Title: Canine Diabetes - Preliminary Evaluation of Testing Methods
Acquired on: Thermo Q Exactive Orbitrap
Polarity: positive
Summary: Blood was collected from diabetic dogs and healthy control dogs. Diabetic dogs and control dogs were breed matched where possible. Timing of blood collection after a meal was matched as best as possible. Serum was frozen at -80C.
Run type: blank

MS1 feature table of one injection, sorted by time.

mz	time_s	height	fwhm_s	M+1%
90.9766	5	1.5e5	6	-
128.9506	5	1.4e5	3	-
171.0056	5	1.1e5	7	-
171.0340	5	8.8e4	2	-
218.9834	5	1.3e5	7	-
214.9872	5	8.9e4	6	-
146.0190	5	7.5e4	5	-
128.9708	5	7.0e4	1	-
172.9768	5	6.2e5	9	-
156.1384	6	1.0e5	24	-
102.0129	6	9.3e4	9	-
227.9824	6	9.3e4	5	-
114.0733	7	4.5e5	9	-
118.0413	7	1.0e5	5	-
128.0888	7	8.5e4	6	-
138.5545	7	6.9e4	3	-
91.0244	7	1.6e5	8	-
131.5467	7	1.0e5	4	-
120.0388	7	1.6e5	9	-
84.0445	8	3.1e5	22	-
136.0392	8	1.2e5	21	-
126.0386	8	8.1e4	3	-
144.9918	8	6.9e4	3	-
125.0347	8	1.4e5	20	-
125.0497	8	8.3e4	3	-
186.0183	8	6.8e4	5	-
102.0630	8	6.5e5	12	-
124.0509	8	9.9e4	23	-
127.0460	8	9.2e4	9	-
80.0495	8	2.9e5	16	-
132.0570	8	8.2e4	7	-
113.0309	8	8.0e4	3	-
170.1537	8	7.1e4	5	-
104.5232	9	8.9e4	3	-
123.0552	9	2.3e5	26	-
134.0543	9	1.1e5	5	-
117.0657	9	9.6e4	29	-
112.1121	9	9.3e4	23	-
82.0732	9	7.8e4	13	-
137.0707	9	7.7e4	27	-
107.0855	9	3.1e5	25	-
154.0861	9	2.0e5	22	-
100.1120	9	1.8e5	11	-
198.1484	9	7.8e4	7	-
255.9432	9	7.0e4	8	-
157.1585	9	5.7e5	13	-
108.0444	9	3.6e5	17	-
76.0394	9	2.1e5	21	-
217.9979	9	1.7e5	12	-
158.1174	9	1.7e5	18	-
168.1016	9	1.4e5	23	-
106.5389	9	8.1e4	4	-
135.0552	9	7.8e4	5	-
190.9869	9	7.2e4	4	-
130.0863	9	6.0e5	21	-
171.1740	9	5.0e5	16	12
137.1324	9	4.6e5	25	-
121.0647	9	4.2e5	15	-
98.0601	9	3.3e5	23	-
126.0549	9	3.2e5	27	-
156.1018	9	2.7e5	17	-
200.9717	9	2.2e5	21	-
120.0443	9	1.7e5	11	-
154.1226	9	1.5e5	18	-
187.0961	9	1.3e5	25	-
173.9847	9	1.1e5	18	-
154.0939	9	1.0e5	20	-
117.1020	9	9.8e4	19	-
96.0556	9	9.2e4	22	-
190.9667	9	8.8e4	9	-
163.1114	9	7.7e4	18	-
179.0911	9	6.9e4	4	-
112.0757	10	3.9e5	27	-
142.0861	10	3.7e5	19	-
144.1017	10	2.7e5	19	-
95.0492	10	2.4e5	28	-
170.1173	10	1.6e5	14	-
100.0474	10	1.3e5	24	-
175.0962	10	1.2e5	20	-
133.0647	10	1.1e5	19	-
136.0214	10	1.0e5	11	-
96.0889	10	1.0e5	18	-
108.0212	10	9.9e4	21	-
91.5423	10	9.4e4	8	-
211.0019	10	7.6e4	5	-
169.1584	10	5.7e5	23	-
97.1012	10	4.5e5	21	-
111.1168	10	3.6e5	27	-
126.0914	10	2.9e5	26	-
128.0781	10	2.6e5	20	-
114.0630	10	2.1e5	19	-
142.1306	10	1.7e5	15	-
184.1328	10	1.3e5	13	-
142.0498	10	1.2e5	29	-
100.0393	10	4.8e5	28	-
122.0600	10	4.2e5	29	-
109.0648	10	4.1e5	29	-
122.0366	10	1.6e5	14	-
119.0703	10	1.3e5	15	-
142.0613	10	1.2e5	15	-
207.1357	10	1.0e5	27	-
241.1793	10	8.4e4	23	-
144.0234	10	6.7e4	5	-
149.0959	10	3.1e5	19	-
94.0055	10	3.0e5	16	-
124.1201	10	1.2e5	20	-
70.0653	10	1.1e5	19	-
96.0025	10	1.1e5	14	-
154.0497	10	6.9e4	6	-
103.0753	11	4.3e5	20	-
133.0858	11	1.4e5	22	-
75.0635	11	6.7e4	9	-
73.0649	11	1.7e5	14	-
156.1460	11	1.1e5	21	-
253.2155	11	7.3e4	7	-
88.0393	11	4.1e5	24	-
140.1148	11	2.1e5	21	-
135.0803	11	2.0e5	21	-
72.0445	11	1.9e5	19	-
79.0542	11	1.5e5	17	-
144.0731	11	9.2e4	26	-
98.0236	11	8.2e4	16	-
269.2105	11	8.1e4	5	-
150.0548	11	8.1e4	22	-
167.0555	11	7.8e4	3	-
117.0909	11	6.0e5	20	-
128.1070	11	3.2e5	29	-
133.0416	11	1.3e5	15	-
195.1227	11	9.5e4	25	-
170.1618	11	7.8e4	4	-
112.0392	11	4.3e5	23	-
179.1046	11	2.1e5	25	-
199.2052	11	1.8e5	24	-
163.0516	11	1.6e5	20	-
172.1329	11	1.3e5	20	-
119.0852	11	1.2e5	27	-
164.0289	11	8.9e4	27	-
98.0682	11	8.6e4	13	-
201.1118	11	8.3e4	26	-
149.0446	11	8.2e4	5	-
98.0965	11	8.2e4	20	-
168.1097	11	7.7e4	5	-
159.1014	12	5.1e5	26	-
197.1532	12	3.4e5	32	-
135.1167	12	2.9e5	26	-
172.0965	12	1.5e5	24	-
227.1637	12	1.5e5	32	-
140.0781	12	1.1e5	24	-
225.1479	12	8.6e4	26	-
102.0549	12	5.6e5	32	-
89.0597	12	4.1e5	18	-
99.0552	12	3.0e5	349	-
160.0966	12	2.9e5	19	-
188.1279	12	2.4e5	19	-
126.0627	12	8.9e4	9	-
130.0575	12	7.1e4	3	-
148.0391	12	1.6e5	21	-
216.1952	12	8.8e4	24	-
163.1327	12	7.4e4	2	-
132.0733	12	7.1e4	2	-
185.1896	12	3.3e5	19	-
126.0992	12	2.9e5	20	-
140.1069	12	2.4e5	22	-
241.2156	12	2.1e5	32	-
121.0858	12	8.2e4	12	-
130.1226	12	2.6e5	32	-
73.0285	12	2.2e5	25	-
146.1174	12	1.4e5	17	-
165.1635	12	1.4e5	26	-
84.0808	12	1.2e5	21	-
147.0440	12	9.4e4	25	-
179.1792	12	8.0e4	9	-
190.9865	12	7.8e4	1	-
107.0491	13	4.0e5	18	-
129.0733	13	1.4e5	18	-
103.0946	13	1.2e5	26	-
161.0724	13	9.2e4	19	-
101.0705	13	1.3e5	1	-
136.0520	13	8.8e4	10	-
184.0965	13	7.0e4	7	-
147.0568	13	1.2e5	17	-
147.9895	13	6.9e4	4	-
127.0861	13	8.2e4	4	-
185.1169	13	5.5e5	32	-
203.0335	13	3.6e5	21	-
151.1479	13	2.9e5	25	-
225.1845	13	1.3e5	31	-
225.2208	13	9.6e4	26	-
186.1484	13	8.7e4	24	-
181.0562	13	7.4e4	9	-
176.9717	14	6.4e5	32	-
167.1064	14	6.0e5	36	-
145.0857	14	5.8e5	29	-
123.0804	14	5.4e5	27	-
167.1428	14	4.8e5	29	-
158.0810	14	2.3e5	28	-
202.1433	14	2.2e5	22	-
93.0699	14	2.0e5	21	-
219.0060	14	1.1e5	16	-
227.2364	14	9.5e4	24	-
135.0657	14	9.4e4	25	-
172.1046	14	9.4e4	25	-
193.1583	14	9.0e4	25	-
213.1844	14	4.1e5	31	-
190.1434	14	1.2e5	23	-
141.0659	14	7.9e4	15	-
190.1071	14	7.6e4	19	-
135.0553	14	7.3e4	6	-
100.0757	14	4.9e5	31	-
193.1201	14	1.6e5	25	-
216.1588	14	1.6e5	18	-
151.0963	14	1.4e5	33	-
135.0206	14	1.4e5	19	-
163.1478	14	1.1e5	25	-
269.2468	14	1.0e5	28	-
223.1686	14	8.8e4	25	-
105.0546	14	8.4e4	12	-
221.1143	14	6.8e4	3	-
121.1011	14	3.7e5	25	-
181.1219	14	3.4e5	42	-
174.1123	14	2.9e5	20	-
195.1374	14	2.1e5	42	-
211.1688	14	2.1e5	32	-
209.1531	14	1.9e5	26	-
197.1896	14	1.9e5	29	-
104.0342	14	1.8e5	29	-
135.0439	14	1.6e5	27	-
132.0654	14	1.5e5	32	-
211.2052	14	1.1e5	25	-
230.1743	14	1.0e5	25	-
170.0809	14	9.4e4	27	-
100.9315	14	8.9e4	24	-
200.1276	14	7.6e4	6	-
102.1276	14	7.2e4	3	-
131.1065	14	5.4e5	26	-
145.1221	14	5.1e5	28	-
181.1583	14	2.4e5	32	-
118.0498	14	2.0e5	32	-
173.1533	14	2.0e5	31	-
149.9402	14	1.2e5	22	-
221.1521	14	1.1e5	26	-
186.1121	14	9.5e4	25	-
170.1618	14	7.5e4	4	-
184.1411	14	7.0e4	12	-
160.1330	15	2.0e5	18	-
174.1487	15	1.9e5	19	-
197.1168	15	1.6e5	62	-
101.0705	15	1.2e5	1	-
160.9723	15	1.2e5	25	-
209.1896	15	8.5e4	19	-
179.0914	15	6.7e4	5	-
117.5416	15	1.4e5	16	-
120.0846	15	1.2e5	18	-
202.9953	15	8.6e4	17	-
183.1740	15	3.8e5	25	-
151.1116	15	3.5e5	32	-
215.1638	15	3.0e5	30	-
149.0360	15	2.7e5	22	-
209.1152	15	1.2e5	24	-
157.0481	15	1.0e5	25	-
75.0441	15	1.0e5	19	-
145.9538	15	9.8e4	23	-
213.2208	15	8.8e4	23	-
204.1590	15	8.4e4	20	-
213.1116	15	7.7e4	24	-
183.1377	16	5.1e5	32	-
199.1325	16	3.2e5	31	-
187.1326	16	3.1e5	30	-
227.2000	16	2.4e5	28	-
201.1481	16	2.0e5	30	-
193.0834	16	1.2e5	24	-
207.0989	16	1.0e5	24	-
169.0455	16	8.3e4	23	-
118.0578	16	7.7e4	13	-
121.0397	16	7.0e4	6	-
177.0673	16	1.5e5	19	-
101.0345	16	1.4e5	22	-
105.0335	16	1.1e5	22	-
109.0285	16	1.1e5	26	-
101.0234	16	1.1e5	26	-
187.1689	16	1.1e5	25	-
201.0734	16	8.9e4	25	-
229.1794	16	7.3e4	19	-
125.0234	16	2.6e5	28	-
149.1323	16	1.7e5	27	-
188.1642	16	1.5e5	27	-
179.0686	16	1.5e5	24	-
185.0804	16	1.4e5	26	-
202.1797	16	1.2e5	26	-
179.1428	16	9.4e4	28	-
133.1011	16	9.3e4	25	-
128.0341	16	8.7e4	25	-
113.5287	16	8.6e4	22	-
162.1122	16	8.2e4	23	-
202.1069	16	7.0e4	6	-
157.9737	16	2.4e5	23	-
195.1740	16	1.9e5	26	-
133.0498	16	9.6e4	21	-
158.9719	16	9.0e4	18	-
177.9572	16	8.2e4	19	-
147.0653	16	7.5e4	4	-
173.1170	16	4.3e5	30	-
158.0890	16	1.2e5	21	-
177.1635	16	1.1e5	27	-
114.9713	16	8.8e4	22	-
148.0965	16	7.9e4	18	-
166.1071	16	7.1e4	9	-
97.9683	16	7.1e4	17	-
132.0733	16	6.6e4	4	-
116.0526	17	3.7e5	30	-
159.1377	17	3.2e5	30	-
156.0654	17	1.4e5	28	-
176.1278	17	1.1e5	22	-
156.0419	17	1.0e5	27	-
239.1999	17	9.0e4	24	-
131.0450	17	8.4e4	22	-
223.1309	17	7.3e4	22	-
143.0337	17	7.1e4	6	-
146.0810	17	1.0e5	23	-
165.0539	17	8.2e4	22	-
123.0441	17	5.5e5	31	-
177.9795	17	4.7e5	23	-
130.0576	17	8.7e4	12	-
223.0634	17	7.8e4	6	-
107.9504	17	7.8e4	19	-
120.0767	17	2.1e5	27	-
165.1271	17	1.7e5	32	-
101.0706	17	1.2e5	9	-
140.0292	17	8.2e4	18	-
149.0447	17	7.5e4	7	-
200.1277	17	6.9e4	8	-
195.0996	18	1.5e5	26	-
163.0754	18	1.0e5	26	-
168.0243	18	8.1e4	10	-
157.9928	19	1.6e5	21	-
88.5248	19	1.1e5	21	-
104.5234	19	7.4e4	5	-
163.9646	19	8.2e4	21	-
167.0556	19	7.9e4	18	-
201.1844	19	7.7e4	20	-
125.9608	19	6.8e4	15	-
126.0625	20	7.2e4	9	-
237.1465	21	7.1e4	16	-
213.1482	21	2.2e5	31	-
127.0863	21	7.7e4	8	-
163.9400	22	8.9e4	17	-
164.9479	22	7.0e4	8	-
142.9620	22	1.1e5	8	-
149.0448	22	7.2e4	2	-
116.9662	24	1.9e5	23	-
153.9557	24	1.1e5	19	-
187.9643	24	7.0e4	11	-
144.9919	25	1.1e5	23	-
223.0635	25	7.8e4	12	-
149.0447	25	6.8e4	7	-
152.9469	25	1.2e5	25	-
83.0216	25	1.2e5	18	-
119.0010	26	7.1e4	9	-
143.0337	26	6.8e4	8	-
122.5468	29	7.9e4	9	-
170.9728	29	7.3e4	11	-
195.9680	30	1.0e5	23	-
140.9815	32	7.7e4	13	-
255.2312	32	3.3e5	33	-
271.2262	32	1.4e5	29	-
104.5234	32	7.7e4	4	-
126.9719	32	1.1e5	2	-
178.0286	32	8.3e4	1	-
194.0236	33	3.5e5	2	-
180.0559	33	2.8e5	3	-
204.0439	33	2.1e5	3	-
218.0597	33	1.3e5	2	-
207.0076	33	9.5e4	1	-
189.0447	33	5.1e5	3	-
200.0493	33	3.3e5	3	-
145.0266	33	3.2e5	2	-
273.4630	33	2.2e5	2	-
462.9245	33	1.9e5	1	-
204.0082	33	1.8e5	2	-
222.0369	33	1.4e5	3	-
207.0553	33	1.4e5	2	-
242.0963	33	1.4e5	2	-
235.9796	33	1.2e5	2	-
161.9973	33	5.8e5	2	-
235.9920	33	4.2e5	2	-
236.9761	33	4.2e5	2	-
158.9997	33	3.1e5	2	-
174.0337	33	2.9e5	3	-
175.0291	33	2.9e5	2	-
130.9915	33	2.7e5	3	-
177.0086	33	2.5e5	3	-
272.9426	33	2.2e5	2	-
167.0239	33	2.1e5	2	-
300.9513	33	1.9e5	2	-
214.0284	33	1.7e5	2	-
200.0129	33	1.6e5	2	-
212.0521	33	1.5e5	2	-
240.9709	33	1.5e5	2	-
434.9296	33	1.3e5	1	-
113.0048	33	1.2e5	2	-
